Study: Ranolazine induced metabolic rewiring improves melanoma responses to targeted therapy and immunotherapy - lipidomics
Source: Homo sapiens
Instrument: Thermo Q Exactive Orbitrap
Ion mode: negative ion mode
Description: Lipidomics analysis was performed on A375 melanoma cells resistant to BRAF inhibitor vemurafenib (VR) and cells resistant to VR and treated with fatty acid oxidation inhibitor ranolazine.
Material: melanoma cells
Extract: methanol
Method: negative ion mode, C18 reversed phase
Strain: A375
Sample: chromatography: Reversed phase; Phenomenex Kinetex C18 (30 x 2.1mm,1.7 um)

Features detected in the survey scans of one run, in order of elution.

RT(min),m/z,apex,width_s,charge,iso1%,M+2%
2.75,367.322,7.7e4,10,-,-,-
2.75,217.108,7.5e4,40,-,-,-
2.75,303.145,5.8e4,23,-,-,-
2.75,255.087,5.8e4,23,-,-,-
2.75,391.198,5.3e4,36,-,-,-
2.75,171.019,5.2e4,115,-,-,-
2.75,172.141,4.1e4,8,-,-,-
2.76,671.417,9.0e4,3,-,-,-
2.76,515.431,6.6e4,12,-,-,-
2.76,416.430,6.4e4,3,-,-,-
2.76,173.081,5.3e4,23,-,-,-
2.76,245.139,4.9e4,20,-,-,-
2.76,159.102,4.0e4,2,-,-,-
2.76,315.109,3.9e4,8,-,-,-
2.76,145.050,3.4e4,3,-,-,-
2.76,443.243,9.7e4,8,-,-,-
2.76,947.589,7.5e4,4,-,-,-
2.76,395.244,6.4e4,7,-,-,-
2.76,389.270,5.2e4,2,-,-,-
2.76,367.285,4.7e4,19,-,-,-
2.76,373.150,4.4e4,4,-,-,-
2.76,158.978,3.3e4,2,-,-,-
2.76,150.055,3.3e4,3,-,-,-
2.76,653.572,3.1e4,3,-,-,-
2.76,313.275,3.0e4,3,-,-,-
2.77,470.261,1.2e5,21,-,-,-
2.77,1010.585,8.2e4,3,-,-,-
2.77,417.251,8.0e4,6,-,-,-
2.77,190.859,7.3e4,5,-,-,-
2.77,303.109,4.3e4,12,-,-,-
2.77,217.878,4.2e4,5,-,-,-
2.77,443.264,3.9e4,8,-,-,-
2.77,963.584,3.8e4,3,-,-,-
2.77,298.283,3.1e4,6,-,-,-
2.78,484.225,1.2e5,12,-,-,-
2.78,417.227,8.9e4,9,-,-,-
2.78,255.247,8.1e4,5,-,-,-
2.78,239.077,7.5e4,41,-,-,-
2.78,429.196,7.0e4,4,-,-,-
2.78,384.320,6.8e4,10,-,-,-
2.78,192.856,4.9e4,6,-,-,-
2.78,539.432,4.2e4,3,-,-,-
2.78,1026.580,3.3e4,2,-,-,-
2.78,1370.781,8.1e4,3,-,-,-
2.78,341.161,6.0e4,22,-,-,-
2.78,421.299,4.2e4,5,-,-,-
2.79,333.280,1.1e5,5,-,-,-
2.79,765.913,9.8e4,4,2,77,-
2.79,791.487,5.1e4,5,-,-,-
2.79,216.880,4.9e4,7,-,-,-
2.79,253.181,4.7e4,22,-,-,-
2.79,209.949,4.5e4,7,-,-,-
2.79,496.240,4.1e4,5,-,-,-
2.79,409.333,3.6e4,10,-,-,-
2.79,155.107,3.4e4,5,-,-,-
2.79,167.070,3.2e4,9,-,-,-
2.80,447.384,1.3e5,2,-,-,-
2.80,965.517,6.3e4,8,-,-,-
2.80,489.235,4.9e4,5,-,-,-
2.80,197.081,4.2e4,16,-,-,-
2.80,950.481,4.0e4,2,-,-,-
2.80,369.337,3.9e4,4,-,-,-
2.80,225.149,3.7e4,6,-,-,-
2.81,841.502,1.6e5,4,1,53,-
2.81,381.242,8.5e4,4,-,-,-
2.81,447.272,8.1e4,4,-,-,-
2.81,343.221,5.8e4,3,-,-,-
2.81,561.487,4.9e4,3,-,-,-
2.81,413.182,4.2e4,14,-,-,-
2.81,183.138,4.1e4,17,-,-,-
2.81,510.219,3.5e4,3,-,-,-
2.82,341.223,1.6e5,4,-,-,-
2.82,441.251,6.6e4,9,-,-,-
2.82,529.390,6.2e4,2,-,-,-
2.82,607.422,5.8e4,6,-,-,-
2.82,311.150,5.4e4,13,-,-,-
2.82,439.416,5.3e4,8,-,-,-
2.82,325.129,4.9e4,5,-,-,-
2.82,609.546,4.5e4,3,-,-,-
2.82,171.065,4.1e4,22,-,-,-
2.82,256.200,3.7e4,10,-,-,-
2.82,552.472,3.6e4,7,-,-,-
2.82,537.453,3.2e4,3,-,-,-
2.82,447.308,5.0e4,2,-,-,-
2.82,329.124,4.9e4,15,-,-,-
2.82,722.600,4.6e4,3,-,-,-
2.82,361.260,4.2e4,4,-,-,-
2.82,373.046,4.1e4,5,-,-,-
2.82,169.097,4.1e4,5,-,-,-
2.82,581.479,4.0e4,8,-,-,-
2.82,403.270,3.8e4,9,-,-,-
2.83,483.260,1.4e5,6,2,43,-
2.83,359.296,1.2e5,3,-,-,-
2.83,459.224,1.2e5,10,1,36,-
2.83,417.234,7.4e4,4,-,-,-
2.83,436.206,6.7e4,32,-,-,-
2.83,418.212,6.6e4,10,-,-,-
2.83,299.114,6.2e4,23,-,-,-
2.83,595.494,4.6e4,6,-,-,-
2.83,143.045,4.6e4,6,-,-,-
